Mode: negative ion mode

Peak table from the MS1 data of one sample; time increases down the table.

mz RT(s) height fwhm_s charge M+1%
246.940 487 5.2e4 3 - -
332.044 487 5.1e4 6 - -
241.218 487 4.6e4 6 - -
417.948 487 4.6e4 6 - -
315.034 489 1.3e5 9 - -
350.055 489 4.5e5 39 1 19
351.003 489 3.7e5 9 1 8
163.018 489 3.3e5 6 - -
337.059 489 3.2e5 6 1 12
263.058 489 2.9e5 10 - -
129.031 489 1.5e5 44 - -
343.031 489 1.3e5 10 - -
86.001 489 1.2e5 16 - -
365.054 489 9.9e4 13 - -
105.008 489 8.8e4 6 - -
361.058 489 7.1e4 13 - -
261.942 489 6.2e4 18 - -
232.047 489 5.9e4 3 - -
406.089 489 5.2e4 4 - -
446.991 489 5.2e4 4 - -
459.100 489 5.0e4 10 - -
396.069 489 4.7e4 12 - -
274.057 489 4.5e4 3 - -
338.078 490 1.4e5 6 - -
319.038 490 7.7e4 7 - -
339.075 490 4.2e5 9 - -
308.067 490 3.8e5 11 - -
331.029 490 2.7e5 7 - -
239.004 490 1.9e5 7 - -
369.014 490 1.7e5 6 - -
248.046 490 1.6e5 7 - -
334.059 490 1.6e5 18 - -
278.071 490 1.5e5 4 - -
161.026 490 1.3e5 7 - -
351.075 490 1.2e5 18 - -
357.032 490 1.2e5 6 - -
201.041 490 1.1e5 6 - -
342.069 490 1.0e5 4 - -
374.114 490 1.0e5 14 - -
342.022 490 8.7e4 12 - -
256.237 490 8.4e4 4 - -
297.047 490 8.2e4 9 - -
311.063 490 6.9e4 4 - -
497.025 490 6.7e4 9 - -
336.063 490 6.5e4 6 - -
345.057 490 6.2e4 4 - -
112.988 492 3.3e5 6 - -
279.176 492 3.2e5 4 - -
418.996 492 1.8e5 7 - -
428.981 492 1.2e5 7 - -
465.068 492 1.0e5 4 - -
318.064 492 9.1e4 6 - -
287.039 492 9.1e4 19 - -
486.111 492 9.0e4 4 - -
278.087 492 8.0e4 6 - -
326.074 492 7.9e4 18 - -
372.079 492 7.8e4 6 - -
227.202 492 7.8e4 4 - -
479.065 492 7.6e4 4 - -
337.019 492 7.4e4 15 - -
493.126 492 6.8e4 4 - -
493.063 492 6.7e4 4 - -
263.065 492 6.7e4 4 - -
279.088 493 4.6e4 4 - -
73.029 493 2.1e5 25 - -
361.959 493 1.8e5 10 - -
469.030 494 3.0e5 9 1 12
365.014 494 4.3e4 10 - -
211.002 495 5.8e5 12 - -
459.046 495 5.4e5 7 1 15
349.040 495 5.3e5 15 - -
323.009 495 2.9e5 10 - -
332.993 495 2.1e5 4 - -
76.970 495 2.0e5 43 - -
309.024 495 1.7e5 13 - -
487.040 495 1.7e5 13 - -
228.000 495 1.7e5 6 - -
279.033 496 4.3e5 9 - -
278.933 496 4.1e5 6 - -
391.001 496 5.4e5 14 - -
346.119 496 3.8e5 12 - -
429.075 496 2.8e5 10 - -
419.068 496 2.1e5 4 - -
279.078 496 1.8e5 13 - -
345.068 496 1.7e5 6 - -
392.065 496 1.5e5 12 - -
451.069 497 5.0e4 15 - -
505.051 497 4.7e4 6 - -
403.064 497 4.7e4 10 - -
273.072 498 3.1e5 10 - -
278.046 499 1.8e5 15 - -
278.042 499 1.8e5 18 - -
280.050 499 1.4e5 16 - -
321.064 499 1.2e5 10 - -
437.074 499 1.1e5 15 - -
541.064 499 9.7e4 7 - -
280.040 499 7.1e4 16 - -
329.074 499 4.6e4 10 - -
363.075 499 4.5e4 15 - -
315.028 499 3.4e5 6 - -
377.035 499 2.2e5 16 - -
395.045 499 2.1e5 4 - -
278.074 500 1.7e5 10 - -
278.079 500 6.2e4 10 - -
166.044 501 5.1e5 12 - -
279.074 501 5.0e5 13 - -
315.021 501 4.4e5 10 - -
278.072 501 4.0e5 4 - -
294.053 501 2.1e5 12 - -
297.010 501 2.0e5 6 - -
283.265 501 1.9e5 4 - -
277.936 501 1.8e5 4 - -
329.062 501 1.6e5 6 - -
278.931 502 5.5e5 11 1 6
282.061 502 2.8e5 14 - -
247.048 502 1.6e5 4 - -
278.185 503 6.4e4 6 - -
493.063 503 5.2e4 15 - -
101.005 504 5.7e5 7 - -
278.924 504 2.5e5 6 - -
423.076 504 1.7e5 4 - -
295.031 504 1.4e5 4 - -
331.029 504 1.4e5 9 - -
330.021 504 1.3e5 3 - -
391.066 504 1.2e5 6 - -
279.024 505 8.0e4 4 - -
302.026 505 4.9e4 7 - -
446.050 505 4.2e4 6 - -
192.989 505 3.9e5 19 - -
72.993 505 3.5e5 16 - -
303.034 505 3.1e5 7 - -
297.047 505 3.0e5 4 - -
248.974 505 2.3e5 19 - -
127.999 505 2.2e5 7 - -
239.004 505 1.8e5 4 - -
664.120 505 1.8e5 7 - -
392.002 505 1.5e5 4 - -
279.004 505 1.2e5 4 - -
218.031 507 3.9e5 6 - -
311.063 507 3.3e5 6 - -
226.939 507 3.0e5 4 - -
278.928 507 2.1e5 6 - -
351.074 507 1.3e5 4 - -
297.024 507 9.9e4 15 - -
249.026 508 5.1e5 9 - -
160.842 508 4.9e5 6 - -
152.996 508 4.6e5 15 - -
224.941 508 3.0e5 6 - -
222.992 508 2.6e5 6 - -
201.802 508 2.5e5 6 - -
348.058 508 2.0e5 4 - -
334.059 508 1.9e5 27 - -
305.033 508 1.9e5 13 - -
441.050 508 1.8e5 7 - -
362.054 508 1.7e5 15 - -
276.045 508 1.6e5 6 - -
423.040 508 1.6e5 9 - -
217.036 510 4.4e5 10 - -
86.001 510 3.6e5 13 - -
307.031 510 2.6e5 21 - -
214.013 510 2.4e5 7 - -
320.063 510 1.9e5 12 - -
73.029 510 1.8e5 7 - -
354.058 510 1.7e5 37 - -
246.020 510 1.3e5 4 - -
405.086 510 1.1e5 4 - -
318.047 510 1.1e5 4 - -
298.026 511 6.5e4 9 - -
333.028 511 5.6e4 12 - -
338.045 511 5.7e5 12 - -
127.004 511 5.5e5 19 - -
216.994 511 5.1e5 13 - -
345.028 511 3.9e5 9 1 7
246.058 511 3.3e5 7 - -
196.986 511 3.2e5 12 - -
371.048 511 2.3e5 13 1 9
312.011 511 1.8e5 10 - -
317.016 511 1.5e5 15 - -
311.052 511 1.4e5 10 - -
358.017 512 6.3e4 13 - -
435.059 512 4.8e4 9 - -
202.973 512 5.1e5 10 - -
299.022 512 3.0e5 8 - -
318.084 512 1.8e5 21 - -
335.027 512 1.7e5 12 - -
271.877 512 1.6e5 10 - -
245.031 512 1.3e5 4 - -
374.054 512 1.3e5 4 - -
293.176 512 1.0e5 7 - -
344.032 514 5.7e4 10 - -
210.983 514 6.2e5 22 - -
324.047 514 2.4e5 4 - -
313.018 514 2.3e5 3 - -
409.044 514 1.8e5 4 - -
325.042 514 1.8e5 12 - -
237.125 514 1.6e5 4 - -
339.047 514 1.5e5 9 - -
336.058 514 1.2e5 10 - -
366.069 514 1.1e5 12 - -
308.034 514 1.1e5 4 - -
145.026 515 6.0e5 6 - -
145.025 515 5.6e5 10 - -
130.023 515 4.1e5 43 - -
319.031 515 3.0e5 12 - -
269.880 515 2.6e5 11 - -
317.068 515 2.6e5 9 - -
322.047 515 2.4e5 15 - -
244.023 515 2.0e5 22 - -
363.039 515 1.8e5 13 - -
247.047 515 1.6e5 4 - -
316.037 515 1.5e5 19 - -
229.997 515 1.3e5 6 - -
405.030 515 1.2e5 10 - -
376.027 515 1.1e5 4 - -
321.028 515 1.1e5 31 - -
134.046 517 4.5e5 13 - -
228.010 517 4.3e5 12 - -
246.026 517 3.1e5 11 - -
367.016 517 1.8e5 4 - -
359.024 517 1.2e5 13 1 10
439.090 517 1.1e5 21 - -
405.086 517 1.1e5 4 - -
438.052 517 1.0e5 4 - -
289.021 517 1.0e5 12 - -
233.067 517 7.1e4 4 - -
118.051 518 5.4e5 12 - -
440.086 518 4.7e5 15 - -
154.062 518 4.6e5 16 - -
391.033 518 4.6e5 15 1 20
114.020 518 3.2e5 34 - -
390.037 518 1.9e5 11 - -
289.045 518 1.5e5 4 - -
231.051 518 1.3e5 12 - -
273.073 518 1.2e5 4 - -
278.933 518 1.1e5 4 - -
594.114 518 9.9e4 15 - -
322.060 518 9.1e4 4 - -
319.068 518 8.8e4 7 - -
405.049 518 8.0e4 6 - -
407.063 518 8.0e4 4 - -
402.062 518 7.6e4 4 - -
345.076 520 3.4e5 13 - -
123.062 520 3.1e5 12 - -
350.054 520 2.5e5 21 - -
135.015 520 2.5e5 4 - -
154.015 520 1.8e5 27 - -
165.029 520 1.4e5 15 - -
98.025 520 1.3e5 7 - -
274.058 520 7.9e4 4 - -
398.059 520 7.3e4 10 - -
279.092 520 6.5e4 4 - -
332.062 520 6.3e4 4 - -
318.037 520 6.1e4 16 - -
285.025 520 5.6e4 16 - -
265.058 520 5.6e4 4 - -
292.073 521 3.5e5 13 - -
135.037 521 6.0e5 12 - -
175.044 521 2.9e5 19 - -
135.047 521 2.9e5 10 - -
294.070 521 1.8e5 10 - -
297.047 521 1.4e5 11 - -
402.119 521 1.2e5 17 - -
364.107 521 1.2e5 16 - -
357.032 521 1.0e5 15 - -
429.074 521 9.4e4 7 - -
256.237 521 8.0e4 6 - -
245.959 521 7.6e4 4 - -
350.043 521 7.4e4 4 - -
304.037 521 7.2e4 9 - -
467.085 521 6.6e4 6 - -
319.008 521 6.6e4 4 - -
511.075 521 6.2e4 4 - -
323.080 521 6.0e4 32 - -
344.044 521 5.7e4 6 - -
271.067 523 5.5e5 9 - -
341.019 523 1.6e5 6 - -
129.056 523 1.6e5 16 - -
305.052 523 1.4e5 4 - -
408.096 523 1.2e5 12 - -
172.026 523 1.2e5 7 - -
199.171 523 9.8e4 24 - -
316.061 523 7.4e4 4 - -
333.029 523 6.9e4 4 - -
247.029 523 5.9e4 3 - -
387.024 523 5.3e4 4 - -
278.088 523 5.1e4 6 - -
227.016 523 5.1e4 6 - -
509.096 523 4.7e4 3 - -
378.099 524 1.7e5 12 1 9
293.050 524 4.3e5 9 1 5
101.005 524 3.3e5 6 - -
278.930 524 3.3e5 9 - -
391.002 524 3.3e5 9 1 21
179.020 524 2.8e5 31 - -
279.074 524 2.5e5 4 - -
328.061 524 2.4e5 12 - -
141.031 524 2.3e5 10 - -
295.013 524 1.9e5 12 - -
279.180 524 1.8e5 3 - -
278.074 524 1.6e5 6 - -
113.024 524 1.2e5 6 - -
279.033 524 1.2e5 6 - -
369.014 524 1.1e5 18 - -
344.079 524 1.1e5 11 - -
431.051 524 1.0e5 10 - -
353.038 524 9.0e4 4 - -
100.008 524 8.8e4 9 - -
279.083 524 8.4e4 6 - -
500.126 524 7.4e4 19 - -
222.992 524 7.4e4 4 - -
324.066 524 6.9e4 14 - -
254.970 524 6.9e4 4 - -
279.079 524 6.5e4 13 - -
487.040 524 6.5e4 4 - -
351.003 524 6.3e4 15 - -
277.039 524 5.6e4 4 - -
288.976 524 5.0e4 4 - -
273.073 524 4.7e4 6 - -
394.081 524 4.6e4 19 - -
407.100 524 4.4e4 6 - -
438.095 524 4.1e4 18 - -
392.134 526 4.0e5 10 1 19
242.081 526 3.3e5 13 1 14
197.023 526 1.7e5 12 - -
349.040 526 8.6e4 18 - -
346.080 526 7.4e4 6 - -
118.023 526 7.3e4 15 - -
585.172 526 7.3e4 9 - -
420.129 526 7.1e4 7 - -
393.080 526 6.7e4 16 - -
515.089 526 5.7e4 6 - -
259.047 526 5.4e4 4 - -
237.062 526 5.2e4 4 - -
359.072 526 5.1e4 6 - -
276.074 526 4.7e4 6 - -
428.981 526 4.2e4 6 - -
401.111 526 4.1e4 15 - -
230.987 527 6.1e4 15 - -
326.074 527 5.2e4 6 - -
329.016 527 4.1e4 6 - -
135.039 527 2.8e5 9 - -
125.025 527 1.6e5 27 - -
115.040 527 1.2e5 25 - -
466.134 527 1.2e5 12 - -
160.025 527 1.2e5 18 - -
233.067 527 1.1e5 30 - -
173.069 527 7.5e4 6 - -
469.030 527 5.7e4 7 - -
329.063 527 5.0e4 13 - -
279.024 527 5.0e4 6 - -
518.137 527 4.8e4 9 - -
323.063 529 4.6e5 27 - -
88.041 529 2.8e5 13 - -
256.096 529 2.6e5 10 - -
448.124 529 1.8e5 10 - -
343.035 529 1.5e5 6 - -
287.039 529 1.0e5 18 - -
185.112 529 7.8e4 12 - -
422.144 529 7.2e4 10 - -
226.049 529 6.5e4 4 - -
346.119 529 6.4e4 13 - -
375.087 529 5.7e4 7 - -
293.076 529 5.5e4 6 - -
319.100 529 4.7e4 15 - -
277.935 529 4.3e4 3 - -
92.048 530 2.6e5 12 - -
367.070 530 1.1e5 16 - -
215.057 530 1.0e5 12 - -
171.067 530 8.4e4 15 - -
217.036 530 7.3e4 16 - -
387.079 530 6.0e4 11 - -
421.025 530 4.8e4 4 - -
421.012 530 4.6e4 6 - -
361.071 530 4.5e4 4 - -
340.089 530 4.4e4 4 - -
442.074 530 4.4e4 10 - -
238.008 531 4.3e4 6 - -
338.079 532 4.7e5 11 - -
369.086 532 3.3e5 9 1 16
337.058 532 2.9e5 13 1 10
357.068 532 1.7e5 15 1 23
331.556 532 1.1e5 9 - -
235.046 532 1.0e5 24 - -
157.051 532 9.1e4 15 - -
368.089 532 7.9e4 9 - -
233.155 532 6.7e4 4 - -
452.121 532 4.5e4 7 - -
440.074 532 4.3e4 6 - -
196.055 533 2.4e5 13 - -
128.983 533 2.4e5 7 - -
177.041 533 1.5e5 25 - -
144.031 533 1.1e5 16 - -
111.020 533 8.1e4 12 - -
100.041 533 5.4e4 13 - -
277.145 533 5.4e4 18 - -
244.986 533 5.1e4 7 - -
223.000 533 5.0e4 6 - -
386.123 533 4.6e4 12 - -
95.980 535 1.4e5 27 - -
143.035 535 1.1e5 12 - -
